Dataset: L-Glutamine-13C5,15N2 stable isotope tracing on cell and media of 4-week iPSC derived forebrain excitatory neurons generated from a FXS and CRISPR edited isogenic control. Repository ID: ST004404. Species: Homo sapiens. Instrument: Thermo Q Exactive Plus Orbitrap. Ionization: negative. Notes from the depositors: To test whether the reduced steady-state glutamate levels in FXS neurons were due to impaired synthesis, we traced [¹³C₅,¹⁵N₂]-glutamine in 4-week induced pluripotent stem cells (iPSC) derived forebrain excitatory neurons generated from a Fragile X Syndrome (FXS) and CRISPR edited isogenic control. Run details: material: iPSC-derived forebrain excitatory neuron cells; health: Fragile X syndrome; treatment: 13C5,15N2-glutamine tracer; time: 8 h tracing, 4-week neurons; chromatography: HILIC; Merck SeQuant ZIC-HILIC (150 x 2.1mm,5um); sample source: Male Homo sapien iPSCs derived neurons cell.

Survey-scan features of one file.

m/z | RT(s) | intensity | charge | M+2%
106.040 | 9 | 3.2e7 | - | -
82.028 | 15 | 2.7e6 | 1 | -
114.055 | 15 | 1.2e6 | - | -
130.086 | 34 | 1.0e6 | 1 | -
83.024 | 43 | 9.1e6 | - | -
134.035 | 44 | 3.7e6 | - | -
118.040 | 44 | 3.7e6 | - | -
82.028 | 44 | 3.0e6 | - | -
82.040 | 44 | 2.0e6 | - | -
106.040 | 50 | 4.1e7 | - | -
114.055 | 56 | 1.2e6 | - | -
107.035 | 60 | 2.0e7 | - | -
83.024 | 60 | 1.3e7 | - | -
106.040 | 66 | 6.2e7 | 1 | -
107.035 | 66 | 2.3e7 | - | -
120.056 | 66 | 7.7e6 | - | -
134.035 | 66 | 7.5e6 | 1 | -
133.051 | 66 | 6.1e6 | - | -
118.040 | 66 | 5.3e6 | - | -
82.028 | 66 | 5.2e6 | - | -
175.062 | 66 | 3.8e6 | 1 | -
90.008 | 66 | 3.8e6 | - | -
107.024 | 66 | 3.7e6 | - | -
124.050 | 66 | 3.6e6 | - | -
110.035 | 66 | 3.2e6 | - | -
144.056 | 66 | 3.0e6 | - | -
172.062 | 66 | 2.8e6 | - | -
121.040 | 66 | 2.7e6 | - | -
146.035 | 66 | 2.5e6 | 1 | -
108.019 | 66 | 2.4e6 | - | -
116.024 | 66 | 2.1e6 | - | -
133.040 | 66 | 2.0e6 | - | -
158.046 | 66 | 2.0e6 | - | -
119.024 | 66 | 1.8e6 | - | -
161.082 | 66 | 1.5e6 | - | -
164.046 | 66 | 1.5e6 | - | -
117.020 | 66 | 1.4e6 | - | -
89.013 | 66 | 1.3e6 | - | -
188.057 | 66 | 1.2e6 | - | -
164.082 | 66 | 1.1e6 | - | -
162.030 | 66 | 9.1e5 | - | -
188.093 | 66 | 8.9e5 | - | -
131.035 | 67 | 1.0e7 | - | -
130.040 | 67 | 7.3e6 | - | -
171.067 | 67 | 6.8e6 | - | -
148.051 | 67 | 6.7e6 | - | -
122.035 | 67 | 5.8e6 | 1 | -
159.067 | 67 | 4.9e6 | - | -
186.078 | 67 | 4.1e6 | - | -
82.040 | 67 | 3.8e6 | - | -
99.019 | 67 | 3.5e6 | - | -
93.008 | 67 | 3.0e6 | - | -
149.046 | 67 | 2.7e6 | - | -
189.077 | 67 | 2.7e6 | - | -
173.046 | 67 | 2.4e6 | 1 | -
161.046 | 67 | 1.9e6 | - | -
150.030 | 67 | 1.6e6 | - | -
76.003 | 67 | 1.6e6 | - | -
111.019 | 67 | 1.6e6 | - | -
190.073 | 67 | 1.6e6 | - | -
135.055 | 67 | 1.5e6 | - | -
74.023 | 67 | 1.4e6 | - | -
123.019 | 67 | 1.4e6 | - | -
135.030 | 67 | 1.3e6 | - | -
147.030 | 67 | 1.3e6 | - | -
100.998 | 67 | 1.3e6 | - | -
146.054 | 67 | 1.1e6 | - | -
166.061 | 67 | 1.1e6 | - | -
200.057 | 67 | 1.1e6 | - | -
96.008 | 67 | 1.0e6 | - | -
113.034 | 67 | 9.8e5 | - | -
142.040 | 67 | 9.6e5 | - | -
178.061 | 67 | 9.0e5 | - | -
205.073 | 67 | 8.8e5 | - | -
146.071 | 69 | 2.6e6 | - | -
187.062 | 69 | 2.4e6 | - | -
160.051 | 69 | 2.0e6 | - | -
213.089 | 69 | 2.0e6 | 1 | -
184.062 | 69 | 1.8e6 | - | -
216.089 | 69 | 1.6e6 | - | -
183.067 | 69 | 1.4e6 | - | -
159.030 | 69 | 1.0e6 | - | -
191.093 | 69 | 8.9e5 | - | -
81.044 | 83 | 2.9e6 | - | -
118.040 | 89 | 5.1e6 | - | -
82.028 | 89 | 4.5e6 | - | -
76.987 | 89 | 1.6e6 | - | -
73.016 | 89 | 1.4e6 | - | -
107.035 | 96 | 2.9e7 | 1 | -
83.024 | 96 | 1.6e7 | - | -
109.039 | 96 | 1.6e7 | 1 | -
145.051 | 96 | 1.5e7 | - | -
132.056 | 96 | 1.5e7 | - | -
91.029 | 96 | 1.2e7 | 1 | 3
92.024 | 96 | 6.2e6 | 1 | 13
136.051 | 96 | 5.7e6 | - | -
82.028 | 96 | 5.2e6 | - | -
150.066 | 96 | 4.7e6 | 1 | -
123.055 | 96 | 4.6e6 | - | -
124.050 | 96 | 4.3e6 | - | -
